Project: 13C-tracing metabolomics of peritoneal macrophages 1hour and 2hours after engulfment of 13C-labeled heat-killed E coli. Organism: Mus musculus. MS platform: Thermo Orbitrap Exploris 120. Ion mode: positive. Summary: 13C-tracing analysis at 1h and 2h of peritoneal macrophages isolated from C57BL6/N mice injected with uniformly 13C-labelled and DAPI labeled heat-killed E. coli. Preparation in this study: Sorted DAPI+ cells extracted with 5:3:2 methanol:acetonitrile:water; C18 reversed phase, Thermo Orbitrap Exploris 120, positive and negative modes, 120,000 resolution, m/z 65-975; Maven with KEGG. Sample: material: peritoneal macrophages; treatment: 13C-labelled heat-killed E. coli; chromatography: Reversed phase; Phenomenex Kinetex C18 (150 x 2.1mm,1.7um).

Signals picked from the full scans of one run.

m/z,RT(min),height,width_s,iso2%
506.041,0.63,9.9e4,1,-
616.902,0.63,9.7e4,1,-
440.981,0.63,9.7e4,1,-
620.944,0.63,9.2e4,1,-
496.943,0.63,8.3e4,1,-
560.054,0.63,7.8e4,1,-
516.959,0.63,7.6e4,1,-
488.967,0.63,7.5e4,1,-
614.936,0.63,6.6e4,1,-
592.954,0.63,5.7e4,1,-
718.921,0.63,5.7e4,1,-
505.891,0.63,5.5e4,1,-
457.021,0.64,1.1e6,2,-
435.039,0.64,7.2e5,2,-
353.036,0.64,7.1e5,2,-
325.043,0.64,4.4e5,2,-
629.153,0.64,3.8e5,5,-
375.018,0.64,3.6e5,2,-
554.998,0.64,2.9e5,2,-
369.007,0.64,2.7e5,1,-
576.980,0.64,2.7e5,2,-
651.135,0.64,2.0e5,2,-
358.104,0.64,2.0e5,1,-
73.275,0.64,1.4e5,1,-
447.932,0.64,1.4e5,3,-
673.117,0.64,1.4e5,2,-
484.059,0.64,1.2e5,1,-
509.932,0.64,9.7e4,2,-
371.000,0.64,8.8e4,1,-
771.094,0.64,8.3e4,1,-
252.946,0.64,7.2e4,2,-
370.052,0.64,9.4e5,1,-
147.113,0.64,6.7e5,2,-
302.219,0.64,6.5e5,1,-
135.084,0.64,5.4e5,1,-
156.077,0.64,5.0e5,2,-
389.973,0.64,4.0e5,5,-
293.087,0.64,3.6e5,3,-
208.982,0.64,3.4e5,5,-
282.179,0.64,3.4e5,1,-
392.034,0.64,3.2e5,1,-
244.093,0.64,2.9e5,1,-
131.104,0.64,2.8e5,1,-
119.086,0.64,2.2e5,62,-
346.041,0.64,2.0e5,3,-
315.067,0.64,1.8e5,4,-
112.051,0.64,1.7e5,1,-
121.065,0.64,1.6e5,5,-
257.074,0.64,1.4e5,5,-
80.049,0.64,1.2e5,1,-
114.074,0.64,1.1e5,3,-
101.096,0.64,1.0e5,3,-
69.045,0.64,8.5e4,2,-
695.099,0.64,6.9e4,1,-
78.770,0.64,6.6e4,4,-
696.939,0.64,6.6e4,1,-
531.914,0.64,6.3e4,2,-
349.054,0.65,9.6e5,1,-
386.047,0.65,6.4e5,1,-
274.187,0.65,6.0e5,2,-
324.059,0.65,4.9e5,2,-
371.036,0.65,4.8e5,1,-
232.129,0.65,4.3e5,1,-
263.016,0.65,3.6e5,1,-
294.096,0.65,3.5e5,4,-
130.086,0.65,2.1e5,2,-
87.081,0.65,1.9e5,3,-
408.029,0.65,1.9e5,1,-
304.161,0.65,1.7e5,1,-
134.081,0.65,1.2e5,1,-
187.108,0.65,9.9e5,1,-
271.153,0.65,4.3e5,1,-
145.107,0.65,2.2e5,1,-
227.100,0.65,2.0e5,1,-
293.084,0.65,1.7e5,3,-
162.076,0.65,1.3e5,2,-
233.150,0.66,1.1e6,1,-
770.566,0.66,9.9e5,1,-
660.773,0.66,9.8e5,1,-
202.180,0.66,9.2e5,1,-
322.187,0.66,8.9e5,1,-
384.772,0.66,8.4e5,1,-
660.630,0.66,8.2e5,1,-
233.113,0.66,8.0e5,1,-
661.059,0.66,7.8e5,1,-
247.129,0.66,7.8e5,1,-
188.107,0.66,7.7e5,1,-
269.113,0.66,7.6e5,1,-
269.088,0.66,7.5e5,1,-
578.428,0.66,7.4e5,1,-
256.850,0.66,6.7e5,1,-
239.103,0.66,6.4e5,1,-
161.597,0.66,5.8e5,1,-
578.302,0.66,5.6e5,1,-
924.679,0.66,5.6e5,1,-
924.879,0.66,5.3e5,1,-
578.177,0.66,5.0e5,1,-
268.104,0.66,4.9e5,1,-
241.155,0.66,4.9e5,1,-
359.204,0.66,4.8e5,1,-
165.055,0.66,4.5e5,1,-
306.159,0.66,4.5e5,1,-
307.083,0.66,4.4e5,1,-
72.081,0.66,4.4e5,1,-
578.553,0.66,4.3e5,1,-
521.335,0.66,4.2e5,1,-
123.103,0.66,4.2e5,1,-
303.145,0.66,4.0e5,1,-
163.054,0.66,3.9e5,1,-
310.140,0.66,3.9e5,1,-
194.118,0.66,3.6e5,2,-
639.057,0.66,3.6e5,1,-
139.050,0.66,3.5e5,1,-
241.116,0.66,3.5e5,1,-
310.176,0.66,3.1e5,2,-
244.166,0.66,3.0e5,1,-
375.206,0.66,2.9e5,1,-
169.036,0.66,2.9e5,1,-
374.037,0.66,2.8e5,1,-
346.047,0.66,2.7e5,1,-
667.078,0.66,2.7e5,1,-
327.059,0.66,2.7e5,1,-
313.108,0.66,2.6e5,1,-
622.325,0.66,2.4e5,1,-
173.092,0.66,2.4e5,1,-
197.090,0.66,2.4e5,2,-
436.243,0.66,2.3e5,1,-
924.279,0.66,2.3e5,1,-
296.124,0.66,2.2e5,1,-
667.328,0.66,2.1e5,1,-
213.123,0.66,2.0e5,1,-
450.032,0.66,1.9e5,1,-
606.532,0.66,1.9e5,1,-
316.163,0.66,1.9e5,2,-
606.782,0.66,1.8e5,1,-
120.081,0.66,1.7e5,1,-
264.101,0.66,1.6e5,1,-
283.129,0.66,1.5e5,2,-
251.070,0.66,1.5e5,1,-
768.402,0.66,1.3e5,1,-
472.014,0.66,1.3e5,1,-
251.106,0.66,1.3e5,1,-
179.048,0.66,1.3e5,2,-
221.003,0.66,1.2e5,1,-
319.140,0.66,1.2e5,3,-
276.155,0.66,1.1e5,2,-
272.172,0.66,8.8e4,1,-
770.734,0.66,1.1e6,1,-
660.916,0.66,7.9e5,1,-
102.128,0.66,7.6e5,1,-
133.032,0.66,7.2e5,1,-
215.016,0.66,6.9e5,1,-
153.041,0.66,5.2e5,1,-
307.044,0.66,4.5e5,2,-
159.028,0.66,4.5e5,2,-
350.219,0.66,3.9e5,1,-
924.479,0.66,3.4e5,1,-
207.080,0.66,3.0e5,1,-
660.487,0.66,3.0e5,1,-
262.165,0.66,3.0e5,1,-
770.400,0.66,2.8e5,1,-
229.155,0.66,2.7e5,1,-
316.234,0.66,2.4e5,1,-
104.053,0.66,2.3e5,1,-
236.998,0.66,2.2e5,2,-
282.142,0.66,2.2e5,1,-
211.105,0.66,1.8e5,2,-
526.361,0.66,1.7e5,1,-
278.117,0.66,1.7e5,1,-
296.087,0.66,1.6e5,2,-
237.090,0.66,1.6e5,1,-
244.129,0.66,1.6e5,1,-
201.087,0.66,1.2e5,3,-
142.063,0.66,1.1e5,1,-
261.058,0.66,8.0e5,2,-
203.139,0.66,4.0e5,3,-
365.996,0.66,6.0e4,5,-
80.948,0.67,9.1e5,2,-
198.862,0.67,7.1e4,1,-
367.991,0.67,8.9e5,5,-
82.945,0.67,3.1e5,2,-
271.075,0.67,1.4e5,2,-
277.032,0.67,1.2e5,1,-
216.014,0.67,8.3e4,2,-
305.001,0.67,8.2e4,1,-
383.965,0.67,7.8e4,3,-
274.990,0.67,5.7e4,2,-
148.004,0.68,7.4e5,1,-
153.139,0.68,1.6e5,4,-
487.950,0.68,1.4e5,5,-
509.932,0.68,1.1e5,1,-
494.977,0.68,8.2e4,1,-
324.002,0.68,7.5e4,3,-
193.082,0.68,7.2e4,2,-
749.112,0.68,6.2e4,1,-
560.054,0.68,5.7e4,1,-
253.118,0.68,4.1e5,7,-
215.139,0.68,1.2e5,2,-
370.999,0.68,7.0e4,2,-
465.968,0.69,2.8e5,3,-
